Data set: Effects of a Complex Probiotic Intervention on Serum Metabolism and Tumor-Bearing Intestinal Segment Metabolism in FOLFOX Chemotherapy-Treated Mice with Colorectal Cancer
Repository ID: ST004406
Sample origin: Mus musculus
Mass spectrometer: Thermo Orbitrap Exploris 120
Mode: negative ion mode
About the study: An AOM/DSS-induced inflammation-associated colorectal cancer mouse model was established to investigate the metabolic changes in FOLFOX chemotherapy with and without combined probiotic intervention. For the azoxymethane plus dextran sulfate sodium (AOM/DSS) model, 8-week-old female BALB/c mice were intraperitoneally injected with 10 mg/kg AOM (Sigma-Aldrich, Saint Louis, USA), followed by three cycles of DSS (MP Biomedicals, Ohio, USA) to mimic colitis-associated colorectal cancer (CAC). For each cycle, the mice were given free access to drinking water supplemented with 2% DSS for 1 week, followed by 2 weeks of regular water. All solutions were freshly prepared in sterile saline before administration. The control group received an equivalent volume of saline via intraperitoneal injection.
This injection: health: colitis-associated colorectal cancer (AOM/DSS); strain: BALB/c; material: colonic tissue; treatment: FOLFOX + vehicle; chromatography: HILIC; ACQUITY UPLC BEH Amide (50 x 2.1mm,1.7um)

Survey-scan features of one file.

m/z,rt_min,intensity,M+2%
248.972,0.19,8.2e5,-
214.983,0.21,4.2e5,-
215.072,0.22,9.4e5,-
230.996,0.22,7.8e5,-
378.155,0.22,7.7e5,-
202.025,0.22,1.0e5,-
183.004,0.23,5.7e5,-
250.144,0.23,5.2e5,-
410.160,0.24,7.3e5,-
396.144,0.24,6.4e5,-
426.134,0.24,5.1e5,-
509.328,0.24,1.6e5,-
294.004,0.26,1.1e6,-
249.957,0.26,8.6e5,-
150.009,0.26,5.8e5,-
321.062,0.26,4.4e5,-
257.138,0.27,1.0e6,-
203.001,0.27,7.0e5,-
371.064,0.27,6.7e5,-
399.183,0.27,5.6e5,-
521.079,0.27,2.9e5,-
233.012,0.28,9.9e5,-
194.905,0.28,2.4e5,-
710.481,0.29,8.5e5,-
432.218,0.30,1.1e6,-
199.050,0.30,8.1e5,-
155.071,0.30,3.7e5,-
219.040,0.31,9.6e5,-
218.045,0.32,1.0e6,-
230.023,0.32,8.2e5,-
210.016,0.32,5.8e5,-
217.061,0.32,4.2e5,-
155.020,0.33,1.1e6,-
254.014,0.33,1.0e6,-
297.278,0.33,1.0e6,-
670.430,0.33,7.3e5,-
540.505,0.33,7.1e5,-
441.338,0.33,5.0e5,-
856.492,0.33,3.3e5,-
425.208,0.34,1.0e6,-
645.426,0.34,8.7e5,-
501.247,0.34,7.8e5,-
206.081,0.34,7.0e5,-
317.248,0.34,6.8e5,-
137.010,0.34,6.2e5,-
268.235,0.34,4.1e5,-
341.249,0.34,3.9e5,-
390.225,0.34,3.8e5,-
119.979,0.34,3.0e5,-
387.250,0.34,2.9e5,-
283.056,0.36,9.8e5,-
379.224,0.36,9.4e5,-
581.453,0.36,9.3e5,-
377.209,0.36,8.5e5,-
557.453,0.36,8.4e5,-
509.455,0.36,5.3e5,-
573.426,0.36,3.8e5,-
176.071,0.37,5.8e5,-
380.182,0.37,4.9e5,-
242.013,0.37,4.7e5,-
405.226,0.37,4.4e5,-
309.002,0.37,4.0e5,-
381.240,0.37,2.7e5,-
174.019,0.38,9.5e5,-
353.208,0.38,8.8e5,-
365.266,0.38,8.1e5,-
160.024,0.38,6.9e5,-
442.243,0.38,5.8e5,-
364.253,0.38,4.7e5,-
133.991,0.38,4.2e5,-
213.185,0.38,4.1e5,-
287.944,0.38,3.2e5,-
472.245,0.39,1.0e6,-
162.055,0.39,8.4e5,-
117.019,0.39,7.9e5,-
197.154,0.39,7.8e5,-
404.203,0.39,7.1e5,-
524.276,0.39,5.9e5,-
766.507,0.39,5.3e5,-
106.041,0.39,4.8e5,-
420.177,0.39,4.6e5,-
225.007,0.39,4.5e5,-
210.001,0.39,4.0e5,-
522.261,0.39,3.7e5,-
665.303,0.39,3.6e5,-
117.928,0.39,3.5e5,-
309.019,0.39,3.3e5,-
185.035,0.39,3.1e5,-
144.066,0.39,3.0e5,-
743.520,0.39,2.5e5,-
315.072,0.39,2.3e5,-
176.035,0.40,9.2e5,-
783.515,0.40,7.7e5,-
401.230,0.40,7.0e5,-
807.515,0.40,6.8e5,-
883.531,0.40,6.7e5,-
382.222,0.40,6.6e5,-
266.041,0.40,6.5e5,-
251.102,0.40,5.7e5,-
277.180,0.40,3.3e5,-
211.133,0.40,3.0e5,-
173.035,0.40,2.3e5,-
471.250,0.41,6.4e5,-
169.123,0.41,5.4e5,-
393.203,0.41,4.5e5,-
380.204,0.41,4.0e5,-
881.515,0.41,3.0e5,-
135.045,0.41,2.9e5,-
378.152,0.42,7.8e5,-
524.201,0.42,4.5e5,-
95.025,0.42,3.2e5,-
418.087,0.42,2.1e5,-
855.500,0.42,1.6e5,-
182.988,0.42,1.5e5,-
241.072,0.43,9.8e5,-
204.029,0.43,8.6e5,-
187.133,0.43,5.1e5,-
208.985,0.43,4.9e5,-
445.188,0.43,3.8e5,-
148.040,0.43,3.5e5,-
237.061,0.43,2.6e5,-
682.319,0.43,1.9e5,-
455.263,0.43,1.7e5,-
443.173,0.44,1.1e6,-
243.195,0.44,1.0e6,-
111.008,0.44,8.1e5,-
179.038,0.44,4.6e5,-
529.282,0.44,4.4e5,-
595.238,0.44,4.3e5,-
311.221,0.44,4.0e5,-
421.236,0.44,3.2e5,-
164.035,0.44,2.9e5,-
298.057,0.44,1.9e5,-
83.013,0.44,1.8e5,-
146.024,0.44,1.6e5,-
176.983,0.44,1.4e5,-
340.117,0.46,7.8e5,-
437.304,0.46,6.0e5,-
248.103,0.46,5.9e5,-
277.122,0.46,5.6e5,-
155.107,0.46,4.1e5,-
255.011,0.46,2.9e5,-
223.019,0.46,1.7e5,-
130.050,0.46,1.5e5,-
360.128,0.47,1.0e6,-
121.040,0.47,1.0e6,-
163.061,0.47,4.9e5,-
498.261,0.47,4.9e5,-
134.894,0.47,4.3e5,-
335.107,0.47,3.6e5,-
180.841,0.47,3.6e5,-
178.843,0.47,3.4e5,-
119.946,0.47,3.3e5,-
456.088,0.47,3.0e5,-
136.891,0.47,1.6e5,-
577.372,0.47,1.6e5,-
553.373,0.47,1.3e5,-
262.954,0.47,1.3e5,-
173.020,0.48,7.7e5,-
173.118,0.48,5.7e5,-
379.136,0.48,4.1e5,-
315.061,0.48,2.3e5,-
579.388,0.48,1.6e5,-
455.131,0.48,1.4e5,-
161.913,0.48,1.3e5,-
116.972,0.48,1.2e5,-
185.021,0.48,1.0e5,-
135.944,0.48,9.6e4,-
129.092,0.49,1.0e6,-
209.948,0.49,8.5e5,-
255.079,0.49,8.2e5,-
172.957,0.49,7.6e5,-
154.947,0.49,6.6e5,-
448.245,0.49,4.2e5,-
101.980,0.49,3.7e5,-
101.060,0.49,3.0e5,-
433.845,0.49,2.8e5,-
417.871,0.49,2.8e5,-
561.254,0.49,2.6e5,-
231.942,0.49,2.5e5,-
279.613,0.49,2.1e5,-
518.822,0.49,1.8e5,-
225.926,0.49,1.8e5,-
207.952,0.49,1.7e5,-
558.279,0.49,1.6e5,-
313.237,0.49,1.5e5,-
219.977,0.49,1.3e5,-
530.324,0.49,1.1e5,-
210.007,0.50,2.8e5,-
315.195,0.50,2.6e5,-
243.898,0.50,1.8e5,-
236.991,0.50,1.5e5,-
211.058,0.50,1.3e5,-
541.227,0.52,5.3e5,-
551.077,0.52,5.0e5,-
159.965,0.52,4.5e5,-
97.040,0.52,4.4e5,-
423.236,0.52,2.9e5,-
159.102,0.52,2.3e5,-
467.092,0.52,1.8e5,-
